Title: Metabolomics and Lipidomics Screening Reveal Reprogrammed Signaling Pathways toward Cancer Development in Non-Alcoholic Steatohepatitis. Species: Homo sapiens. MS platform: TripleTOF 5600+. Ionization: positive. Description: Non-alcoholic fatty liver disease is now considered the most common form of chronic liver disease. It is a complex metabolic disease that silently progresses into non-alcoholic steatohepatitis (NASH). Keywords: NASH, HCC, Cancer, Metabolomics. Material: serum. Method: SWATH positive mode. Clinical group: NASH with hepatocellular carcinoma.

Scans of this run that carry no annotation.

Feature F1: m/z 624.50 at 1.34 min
m/z	相対強度 [%]
158.9638	22
191.0408	18
206.8937	20
208.8898	15
216.9220	100
218.9199	38
226.9514	77
232.8960	31
254.8249	23
256.8206	28
266.8494	17
342.8695	16
352.8962	20
382.7687	17
390.7990	15
392.7963	21
400.8287	18
402.8252	18
410.8568	22
412.8511	16
420.8839	14
508.7130	14

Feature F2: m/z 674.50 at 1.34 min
m/z	相対強度 [%]
203.0524	18
206.8937	22
216.9214	100
218.9191	39
226.9508	84
232.8959	36
256.8205	20
342.8671	17
352.8968	20
390.7966	20
392.7951	24
400.8265	33
402.8243	30
410.8573	35
412.8540	20
420.8849	21
528.7697	22
536.8031	19
538.7974	19
654.7141	18
662.7446	18
664.7461	19

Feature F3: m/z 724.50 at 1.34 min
m/z	相対強度 [%]
203.0532	26
216.9222	100
218.9191	34
226.9520	78
232.8966	32
390.8015	22
392.7949	30
400.8293	28
402.8252	25
410.8551	25
518.7441	18
528.7696	21
576.6976	21
586.7291	29
594.7634	18
596.7618	21
702.6459	22
704.6429	19
712.6793	26
714.6752	21
720.7086	20
722.7084	28

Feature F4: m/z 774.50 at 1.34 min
m/z	相対強度 [%]
216.9221	100
218.9191	34
226.9519	94
232.8970	39
390.7993	31
392.7969	36
400.8250	34
402.8258	30
518.7399	32
528.7688	29
634.6567	26
644.6851	30
646.6901	28
654.7130	39
656.7143	25
664.7532	29
760.6077	30
762.6066	37
764.6023	28
768.6146	31
770.6374	46
772.6312	39

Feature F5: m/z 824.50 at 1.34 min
m/z	相対強度 [%]
203.0519	36
216.9232	96
218.9194	35
226.9517	100
232.8967	38
644.6811	28
692.6154	29
694.6116	28
702.6408	30
704.6392	30
714.6688	28
752.5790	27
800.4916	31
802.4888	37
806.4781	31
808.5331	30
810.5299	51
812.5236	36
814.5151	39
818.5575	42
820.5579	42
822.5530	36

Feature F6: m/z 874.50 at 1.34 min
m/z	相対強度 [%]
216.9218	93
218.9209	34
226.9518	100
232.8969	41
760.6003	31
762.5903	32
782.4441	36
792.4767	32
800.5062	39
802.4932	38
810.5300	43
820.5568	32
850.6471	37
852.6176	41
854.6122	54
856.6607	53
858.6530	67
860.6701	51
862.6533	46
864.6295	45
866.6933	32
868.6846	40

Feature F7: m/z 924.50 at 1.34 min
m/z	相対強度 [%]
216.9219	89
226.9515	100
232.8970	43
780.6603	39
782.6631	43
790.4760	38
792.4681	46
798.5054	37
800.4973	47
802.4900	43
804.4908	42
808.5194	40
810.5305	63
902.5817	39
904.5901	66
906.5969	94
908.6054	66
910.5991	65
912.5804	55
916.6367	64
918.6277	61
922.5693	40

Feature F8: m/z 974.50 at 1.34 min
m/z	相対強度 [%]
216.9213	77
226.9511	100
232.8960	41
782.4478	64
790.4756	41
792.4617	46
796.4309	33
804.4774	32
816.5233	32
828.5872	53
830.5972	39
836.5690	33
952.5414	38
954.5406	57
956.5423	59
958.5226	47
960.5280	60
962.5040	38
964.5800	50
966.5605	73
968.5403	65
972.5724	51

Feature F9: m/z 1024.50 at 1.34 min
m/z	相対強度 [%]
216.9223	77
226.9525	86
232.8972	32
782.4380	41
784.4410	38
798.4703	34
804.4900	31
808.4989	35
896.5778	33
898.5787	32
1004.4780	45
1006.4573	76
1008.4653	51
1010.4913	74
1012.4871	75
1014.5035	77
1015.5264	33
1016.4965	67
1018.4844	58
1020.5039	58
1022.5152	100
1024.5144	77

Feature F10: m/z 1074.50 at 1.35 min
m/z	相対強度 [%]
216.9235	62
226.9521	84
792.4759	40
800.5027	43
804.4977	49
810.5319	50
812.5300	46
1050.5696	42
1051.4819	40
1052.4005	92
1053.5465	39
1054.3960	83
1055.5067	45
1056.4613	89
1058.4930	57
1059.5134	50
1060.4810	58
1062.4080	69
1064.4369	100
1068.4326	57
1070.4463	87
1072.4622	86

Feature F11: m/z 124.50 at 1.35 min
m/z	相対強度 [%]
56.0495	11
58.0657	40
59.0507	8
59.0728	8
60.0803	19
64.0157	15
65.0391	8
68.9820	5
70.0648	10
77.0392	7
80.9482	100
82.9449	28
84.0441	30
84.0810	19
85.0293	6
90.9771	23
91.0555	5
96.0788	5
104.1071	30
118.0863	46
119.0884	6
121.0299	6

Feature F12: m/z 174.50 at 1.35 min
m/z	相対強度 [%]
60.0548	15
70.0641	73
80.9464	100
82.9432	39
83.0589	8
85.0266	15
90.9752	50
95.0584	10
96.9204	8
110.0702	29
116.0686	24
130.0944	23
138.9060	8
140.9027	8
145.0500	8
149.0212	7
152.0816	8
156.0748	8
157.0851	10
158.0920	14
163.0581	10
171.0995	7

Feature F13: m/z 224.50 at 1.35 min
m/z	相対強度 [%]
80.9477	58
82.9450	24
90.9769	42
96.9219	11
98.9193	5
104.9929	7
158.9638	16
191.0404	10
201.0727	4
202.0683	7
203.0518	100
204.0562	34
205.0556	7
205.1579	8
219.0237	7
219.0832	6
220.1812	5

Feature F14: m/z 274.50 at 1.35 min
m/z	相対強度 [%]
80.9471	100
82.9448	33
90.9765	32
96.9219	16
104.9919	16
135.0015	9
138.9058	8
140.9017	7
149.0233	28
150.0182	6
158.9638	19
165.0118	14
191.0402	7
203.0522	41
206.8933	15
208.8904	10
216.9218	29
218.9187	14
219.0835	7
221.0196	37
225.0335	15
226.9508	13

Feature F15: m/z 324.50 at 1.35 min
m/z	相対強度 [%]
80.9465	85
82.9438	37
90.9756	25
96.9219	17
138.9052	10
140.0674	13
140.9039	9
158.9640	14
172.9792	9
191.0408	30
196.8656	10
198.8615	13
203.0530	100
204.0562	11
206.8943	27
208.8908	18
216.9225	69
218.9208	26
221.0200	13
226.9527	12
280.0942	25
301.1406	16

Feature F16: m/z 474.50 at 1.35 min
m/z	相対強度 [%]
80.9466	26
82.9439	13
90.9756	15
158.9628	22
191.0394	19
196.8628	13
198.8608	18
206.8934	28
208.8901	23
216.9213	100
218.9187	41
226.9508	53
232.8958	19
254.8220	17
256.8198	27
264.8507	13
266.8491	13
342.8672	14
352.8960	17
402.8233	12
410.8564	13
467.1015	14

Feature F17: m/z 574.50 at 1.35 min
m/z	相対強度 [%]
158.9635	18
191.0399	22
196.8642	14
198.8617	19
206.8935	35
208.8905	25
216.9226	100
218.9196	35
226.9517	49
232.8966	28
254.8235	24
256.8211	35
258.8174	18
264.8523	21
266.8487	20
382.7656	20
384.7644	14
390.7994	18
392.7962	23
400.8294	19
402.8264	17
460.7818	16

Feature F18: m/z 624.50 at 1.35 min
m/z	相対強度 [%]
158.9634	17
191.0407	20
203.0523	25
206.8939	25
208.8897	18
216.9223	100
218.9191	37
226.9516	68
232.8963	30
254.8244	30
256.8200	43
258.8183	20
264.8525	19
266.8502	21
352.8978	16
382.7654	19
390.7965	16
392.7977	22
400.8256	17
402.8231	20
410.8554	20
508.7099	17

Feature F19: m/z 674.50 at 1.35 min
m/z	相対強度 [%]
158.9629	18
191.0398	25
203.0520	26
206.8920	23
216.9211	100
218.9188	36
226.9506	72
232.8948	31
254.8224	22
256.8202	27
264.8505	19
266.8481	18
342.8678	18
390.7939	17
392.7950	23
400.8256	30
402.8256	27
410.8562	25
420.8840	19
528.7675	18
654.7072	22
664.7414	18

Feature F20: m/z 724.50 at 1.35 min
m/z	相対強度 [%]
203.0507	39
206.8932	17
216.9218	100
218.9190	27
226.9501	65
232.8957	28
382.7644	17
390.7981	20
392.7946	25
400.8280	26
402.8236	24
410.8541	20
460.7817	17
576.6923	20
586.7236	22
596.7530	19
702.6447	22
704.6349	19
710.6713	18
712.6762	21
714.6718	19
722.7028	32

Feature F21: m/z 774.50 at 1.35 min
m/z	相対強度 [%]
203.0525	61
216.9225	100
218.9189	39
226.9514	90
232.8985	43
382.7684	31
392.7969	39
400.8295	32
402.8238	33
430.6959	31
432.6946	31
490.6533	32
518.7400	35
606.5736	33
634.6544	34
644.6800	39
664.5267	34
752.5699	31
762.6010	44
764.6019	34
770.6311	52
772.6360	52

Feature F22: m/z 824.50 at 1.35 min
m/z	相対強度 [%]
203.0533	68
216.9238	100
218.9207	36
226.9521	93
392.7976	29
626.6263	31
634.6594	30
752.5709	29
780.4452	32
782.4440	31
800.5160	35
802.4885	47
804.4805	36
806.4720	45
808.5416	38
810.5311	58
812.5313	50
814.5256	42
816.5061	45
818.5583	41
820.5607	76
822.5582	37

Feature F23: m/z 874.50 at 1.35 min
m/z	相対強度 [%]
203.0528	43
216.9224	100
218.9195	38
226.9509	98
232.8969	42
762.5980	40
780.4310	38
782.4395	48
800.5094	45
802.5001	50
804.4951	43
808.5316	45
810.5318	54
812.5212	36
830.5900	33
850.6333	37
852.6254	37
856.6402	50
858.6614	52
860.6688	35
862.6547	41
864.6251	38

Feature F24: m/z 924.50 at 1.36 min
m/z	相対強度 [%]
203.0519	52
216.9212	100
226.9509	93
782.4400	55
784.4280	59
790.4698	68
792.4548	74
794.4576	64
796.4455	69
800.4955	93
802.4946	98
806.4855	54
808.5164	76
810.5223	92
812.5153	65
906.5978	90
908.6070	85
910.5898	63
912.5638	75
916.6335	61
920.5925	51
922.5721	60

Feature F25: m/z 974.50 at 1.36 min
m/z	相対強度 [%]
216.9215	83
226.9500	94
780.4407	81
782.4393	100
784.4400	95
788.4650	58
790.4714	63
792.4746	57
794.4572	60
796.4394	66
798.4210	46
830.5901	52
952.5066	44
954.5193	85
956.5374	95
958.5375	56
960.5295	63
962.5256	68
964.5533	84
966.5676	90
968.5444	48
970.5405	65

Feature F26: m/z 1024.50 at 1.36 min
m/z	相対強度 [%]
216.9239	77
226.9536	68
780.4548	73
782.4460	89
784.4447	80
786.4500	58
796.4446	65
798.4348	70
808.5380	48
810.5354	39
812.5306	39
820.5587	72
888.5507	41
1004.4836	56
1006.4619	50
1008.4612	47
1010.4899	86
1014.4940	100
1016.4951	85
1018.4950	42
1020.4795	56
1022.5206	84

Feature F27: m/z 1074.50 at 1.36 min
m/z	相対強度 [%]
216.9216	62
226.9533	56
782.4459	57
784.4352	49
790.4664	52
800.4963	63
802.4993	43
804.4961	48
810.5278	49
812.5317	49
1004.4426	43
1054.3949	63
1056.3982	63
1058.4784	80
1060.4170	85
1061.5043	51
1062.4086	95
1064.4243	100
1066.4111	79
1068.4269	88
1070.4298	69
1072.4567	88

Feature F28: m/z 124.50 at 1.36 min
m/z	相対強度 [%]
56.0483	11
58.0640	100
59.0711	36
60.0794	26
64.0144	7
70.0633	6
80.9461	56
82.9429	19
84.0427	27
84.0789	12
90.9737	14
93.0489	4
96.0751	9
104.1051	26
109.0088	4
118.0844	89
119.0874	9

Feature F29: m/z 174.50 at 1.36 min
m/z	相対強度 [%]
59.0598	18
60.0542	14
70.0639	58
80.9466	100
82.9435	44
83.0583	8
84.0797	8
85.0273	22
90.9753	48
95.0594	11
96.9195	9
110.0702	28
116.0689	21
118.0853	31
127.0378	12
130.0932	13
138.9040	10
145.0492	19
151.0446	9
156.0415	12
158.0925	11
163.0560	22

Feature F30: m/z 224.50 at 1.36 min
m/z	相対強度 [%]
80.9465	62
82.9432	21
90.9755	36
96.9196	12
104.9912	7
158.9630	11
191.0404	11
202.0659	5
203.0507	100
204.0551	41
205.0572	8
205.1581	6
219.0256	9

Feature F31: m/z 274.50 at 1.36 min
m/z	相対強度 [%]
80.9477	100
82.9446	30
90.9768	23
96.9220	15
104.9923	16
135.0019	9
138.9068	8
140.9034	6
149.0241	28
158.9641	12
164.0293	7
165.0135	13
196.8653	6
198.8608	6
203.0531	53
204.0563	7
206.8936	12
208.8919	9
216.9235	24
218.9205	8
225.0337	16
226.9519	11

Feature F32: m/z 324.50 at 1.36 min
m/z	相対強度 [%]
80.9471	62
82.9445	25
90.9759	18
96.9223	12
134.0182	7
138.9059	8
140.0685	7
140.9031	9
158.9635	12
172.9790	11
191.0402	21
196.8648	11
198.8611	13
203.0525	100
204.0554	10
206.8937	22
208.8902	16
216.9223	49
218.9200	23
226.9521	8
256.8206	7
301.1424	11

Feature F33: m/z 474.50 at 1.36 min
m/z	相対強度 [%]
80.9462	27
82.9434	12
90.9750	14
96.9205	12
158.9621	21
191.0394	22
196.8641	23
198.8612	24
206.8926	30
208.8900	22
216.9213	100
218.9189	40
226.9511	46
232.8965	18
254.8219	25
256.8190	36
258.8178	15
264.8512	12
266.8476	13
314.7771	11
352.8966	13
467.1008	12

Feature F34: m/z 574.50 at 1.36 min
m/z	相対強度 [%]
191.0397	26
196.8644	18
198.8603	20
203.0521	19
206.8928	38
208.8893	22
216.9216	100
218.9184	33
226.9500	43
232.8961	22
254.8234	36
256.8200	43
258.8161	28
264.8522	26
266.8487	22
382.7675	21
390.7974	23
392.7948	24
394.7895	19
400.8249	21
402.8260	18
460.7833	17

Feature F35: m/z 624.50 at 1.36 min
m/z	相対強度 [%]
191.0398	28
196.8654	18
198.8604	21
203.0516	25
206.8931	30
208.8898	20
216.9213	100
218.9188	36
226.9509	55
232.8959	26
254.8218	42
256.8193	53
258.8174	27
264.8516	24
266.8477	23
372.7356	17
382.7662	23
390.7962	17
392.7959	20
400.8265	18
432.6908	19
440.7204	17

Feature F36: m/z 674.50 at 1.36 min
m/z	相対強度 [%]
191.0411	31
203.0529	54
206.8934	25
216.9225	100
218.9203	39
226.9513	69
232.8958	27
254.8242	28
256.8205	36
258.8172	22
266.8492	19
382.7649	21
392.7946	26
400.8295	33
402.8216	35
410.8546	32
412.8511	19
430.6944	23
488.6549	19
490.6516	23
528.7698	21
654.7180	20

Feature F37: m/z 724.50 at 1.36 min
m/z	相対強度 [%]
191.0404	21
203.0525	74
216.9226	100
218.9202	38
219.0270	26
226.9517	70
232.8983	31
256.8206	21
382.7698	24
392.7956	32
400.8286	30
402.8252	25
410.8572	24
578.7012	20
586.7281	28
596.7614	23
654.7126	20
702.6475	29
704.6350	24
712.6718	30
714.6755	27
722.7048	25

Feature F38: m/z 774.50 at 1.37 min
m/z	相対強度 [%]
203.0521	79
216.9222	100
226.9520	72
382.7656	35
392.7941	35
430.6942	39
490.6505	38
546.6075	35
548.6067	37
606.5715	45
608.5659	38
664.5289	44
666.5242	46
722.4903	35
724.4890	37
752.5667	35
760.6003	42
762.6037	47
764.5950	42
768.6215	40
770.6264	42
772.6262	43

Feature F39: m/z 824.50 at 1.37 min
m/z	相対強度 [%]
203.0517	83
216.9217	100
226.9513	90
232.8965	39
392.7938	36
576.7000	37
664.5223	42
752.5713	42
780.4409	51
782.4445	67
784.4403	46
802.4977	90
804.4844	52
806.5030	58
808.5235	84
810.5353	75
812.5303	66
814.5093	47
816.5413	55
818.5659	78
820.5575	88
822.5615	53

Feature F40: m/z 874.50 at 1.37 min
m/z	相対強度 [%]
203.0522	100
216.9225	98
226.9517	82
760.6109	42
778.4494	41
780.4446	75
782.4463	83
784.4396	54
790.4659	47
792.4667	51
794.4581	52
796.4373	47
800.4951	96
802.4984	63
804.4814	49
806.4826	52
808.5349	46
810.5287	50
814.5201	65
820.5570	61
830.5709	48
860.6652	47

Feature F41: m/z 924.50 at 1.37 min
m/z	相対強度 [%]
203.0519	97
216.9220	88
226.9504	75
780.4329	66
782.4410	78
784.4302	84
786.4350	66
788.4677	51
790.4719	66
792.4650	81
794.4413	99
796.4291	100
798.4136	62
800.4916	76
802.4926	92
804.4903	60
806.4525	65
810.5197	83
812.5176	50
906.6006	68
908.5959	65
910.6002	59

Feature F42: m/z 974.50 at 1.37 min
m/z	相対強度 [%]
203.0522	42
216.9220	58
226.9518	48
778.4486	54
780.4486	84
782.4437	100
784.4335	80
786.4418	67
788.4523	63
790.4778	52
792.4651	61
794.4502	55
796.4390	75
798.4159	57
952.5131	48
954.5288	52
956.5429	53
958.5393	59
962.5255	49
964.5590	78
966.5588	67
968.5479	43

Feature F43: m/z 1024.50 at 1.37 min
m/z	相対強度 [%]
203.0541	100
216.9244	45
226.9526	45
383.1170	50
778.4552	48
780.4518	87
782.4467	91
784.4432	68
786.4384	44
790.4727	41
792.4711	42
794.4541	46
796.4313	56
1004.4722	68
1006.4635	55
1008.4448	45
1010.4664	53
1012.4922	64
1014.4860	75
1016.4825	58
1018.4800	47
1022.5172	65

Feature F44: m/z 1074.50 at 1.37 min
m/z	相対強度 [%]
203.0517	97
219.0259	51
383.1148	63
780.4409	66
782.4372	71
784.4328	66
790.4559	57
796.4310	48
800.5009	53
802.4963	80
810.5370	54
812.5195	63
1052.4008	51
1054.3981	74
1058.3978	56
1060.3845	54
1062.4017	92
1064.4048	100
1066.4490	66
1068.4192	56
1070.4346	70
1072.4408	79

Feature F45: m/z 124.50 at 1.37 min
m/z	相対強度 [%]
56.0480	6
58.0640	91
59.0708	36
60.0790	16
64.0143	7
80.9468	35
82.9434	14
84.0435	21
84.0798	7
90.9756	12
104.1054	26
118.0844	100
119.0869	8

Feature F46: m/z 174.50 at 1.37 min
m/z	相対強度 [%]
59.0597	27
60.0545	11
70.0639	62
80.9464	100
82.9433	37
83.0588	7
85.0269	21
90.9751	38
95.0585	6
110.0695	24
116.0695	12
118.0852	77
119.0894	7
127.0376	12
130.0954	11
138.9044	7
140.9003	6
145.0483	17
156.0731	9
157.0827	8
163.0599	9
164.0253	6

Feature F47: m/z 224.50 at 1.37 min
m/z	相対強度 [%]
80.9465	58
82.9438	24
90.9752	33
96.9208	10
98.9178	5
104.9918	8
149.0218	4
158.9627	11
191.0396	12
202.0677	5
203.0512	100
204.0553	37
205.0570	12
205.1577	8
219.0274	6

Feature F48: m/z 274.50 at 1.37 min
m/z	相対強度 [%]
80.9466	100
82.9438	32
90.9757	19
96.9206	12
104.9916	16
135.0022	9
138.9059	8
140.9041	6
149.0229	26
150.0157	8
158.9643	10
165.0138	16
191.0406	8
196.8658	5
198.8627	7
203.0531	63
206.8941	9
208.8906	7
216.9237	19
218.9202	7
225.0355	18
226.9528	10

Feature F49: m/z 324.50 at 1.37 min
m/z	相対強度 [%]
80.9466	73
82.9437	22
90.9758	17
96.9212	12
98.9177	7
134.0183	8
138.9060	12
140.9034	9
158.9637	12
172.9793	9
191.0409	25
196.8658	11
198.8616	9
203.0528	100
204.0562	14
206.8938	21
208.8919	12
216.9227	44
218.9188	17
254.8225	7
256.8206	8
301.1406	13

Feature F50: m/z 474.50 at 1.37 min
m/z	相対強度 [%]
80.9462	29
82.9434	13
96.9202	12
158.9636	18
191.0402	26
196.8641	27
198.8602	27
203.0512	18
206.8925	30
208.8902	24
216.9217	100
218.9190	36
226.9503	39
232.8956	19
254.8229	23
256.8202	44
258.8159	20
266.8471	14
314.7785	20
316.7753	16
352.8959	14
467.0992	13

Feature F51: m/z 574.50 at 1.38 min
m/z	相対強度 [%]
191.0397	29
196.8635	28
198.8608	28
203.0527	38
206.8935	44
208.8907	30
216.9220	100
218.9193	36
226.9514	41
232.8963	23
254.8233	47
256.8203	65
258.8173	31
264.8519	26
266.8502	28
372.7405	25
374.7374	26
382.7671	25
390.8008	25
392.7980	34
400.8266	26
402.8236	22

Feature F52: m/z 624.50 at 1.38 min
m/z	相対強度 [%]
191.0390	37
196.8654	24
198.8619	25
203.0516	45
206.8933	31
216.9215	100
218.9192	32
226.9509	55
232.8960	30
254.8221	57
256.8205	75
258.8172	39
264.8522	28
266.8489	23
372.7369	33
374.7318	25
382.7669	28
392.7935	24
430.6958	34
432.6920	31
490.6505	25
508.7130	25

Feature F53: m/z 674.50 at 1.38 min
m/z	相対強度 [%]
191.0406	29
203.0525	61
206.8944	25
216.9231	100
218.9212	35
226.9513	56
232.8968	34
254.8254	41
256.8222	46
258.8197	27
266.8510	22
372.7387	22
390.7992	21
392.7969	24
400.8264	27
402.8269	34
430.6989	27
432.6938	22
488.6534	27
490.6523	32
492.6529	21
528.7690	22

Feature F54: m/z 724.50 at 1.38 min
m/z	相対強度 [%]
191.0394	28
203.0522	95
216.9214	100
218.9192	30
219.0256	28
226.9509	60
232.8957	34
256.8207	30
390.8004	27
392.7964	36
400.8249	30
402.8265	31
430.6944	25
548.6085	24
576.6995	25
578.6942	24
586.7280	30
702.6526	28
704.6422	27
712.6688	42
714.6759	28
722.7053	36

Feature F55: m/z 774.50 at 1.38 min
m/z	相対強度 [%]
203.0516	100
216.9214	56
219.0255	26
226.9506	33
383.1141	30
430.6956	29
432.6928	29
488.6538	36
546.6118	27
548.6097	42
550.6066	30
604.5718	30
606.5716	46
608.5629	39
662.5296	32
664.5230	45
666.5262	35
668.5132	29
722.4730	28
724.4789	35
770.6400	26
772.6179	32

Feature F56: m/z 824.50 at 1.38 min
m/z	相対強度 [%]
203.0516	100
216.9213	69
219.0256	37
226.9503	45
383.1155	40
664.5220	39
666.5239	34
778.4442	34
780.4381	52
782.4417	60
784.4369	47
786.4344	34
802.4915	77
804.4861	47
806.4576	49
810.5314	42
812.5273	40
814.5093	35
816.5164	36
818.5511	45
820.5540	47
822.5517	41

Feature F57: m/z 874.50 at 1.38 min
m/z	相対強度 [%]
203.0523	88
216.9217	76
226.9509	59
383.1136	38
778.4462	39
780.4443	85
782.4502	100
784.4441	60
790.4657	41
792.4648	55
794.4531	37
796.4411	57
798.4282	60
800.4979	51
802.4951	63
804.4677	43
806.4666	35
810.5212	48
812.5258	53
816.4923	39
820.5659	36
864.6245	35

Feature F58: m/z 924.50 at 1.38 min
m/z	相対強度 [%]
203.0523	100
216.9227	55
226.9518	44
383.1155	42
780.4421	65
782.4418	82
784.4352	73
786.4334	61
788.4598	53
790.4694	68
792.4660	64
794.4490	52
796.4238	59
798.4218	79
800.4192	57
800.5068	52
802.4936	84
804.4825	59
808.4874	63
810.5324	61
812.5189	50
906.5620	61

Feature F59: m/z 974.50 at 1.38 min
m/z	相対強度 [%]
203.0533	35
216.9222	39
778.4417	45
780.4480	84
782.4427	100
784.4413	83
786.4425	52
788.4451	46
790.4653	46
792.4722	39
794.4525	61
796.4272	65
798.4225	52
800.4298	52
802.4992	32
956.3070	42
956.5329	38
958.3219	41
962.5388	39
964.5605	39
966.5582	44
968.5509	37

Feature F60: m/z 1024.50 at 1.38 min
m/z	相対強度 [%]
203.0521	46
778.4427	57
780.4468	82
782.4419	100
784.4379	79
786.4354	63
788.4440	44
790.4721	40
792.4684	37
794.4498	42
796.4307	55
798.4149	51
1004.4630	38
1006.4561	56
1010.4460	40
1012.4901	43
1014.2786	38
1014.4932	41
1016.2814	43
1018.2721	34
1022.5035	34
1024.4984	52

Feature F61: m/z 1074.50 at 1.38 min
m/z	相対強度 [%]
203.0524	86
219.0270	47
780.4406	60
782.4516	85
784.4363	77
796.4249	54
800.5027	60
802.4764	68
804.4771	68
810.5227	47
812.5134	55
1052.4167	77
1054.4021	76
1056.3689	72
1058.3834	71
1060.4155	100
1062.4298	83
1064.4172	98
1066.4276	100
1068.4084	92
1070.4435	64
1072.4535	61

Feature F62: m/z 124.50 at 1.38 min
m/z	相対強度 [%]
56.0495	6
58.0640	83
59.0711	37
60.0797	10
64.0150	4
80.9466	23
82.9435	7
84.0430	15
104.1056	18
118.0848	100
119.0879	10

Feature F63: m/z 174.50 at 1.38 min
m/z	相対強度 [%]
59.0618	31
60.0566	8
69.0343	5
70.0659	48
80.9488	57
82.9454	18
84.0824	5
85.0297	16
90.9773	22
95.0621	5
97.0288	6
110.0724	16
116.0716	10
118.0879	100
127.0394	12
130.0957	13
145.0513	13
151.0500	5
156.0783	10
157.0932	6
158.0942	7
163.0599	14
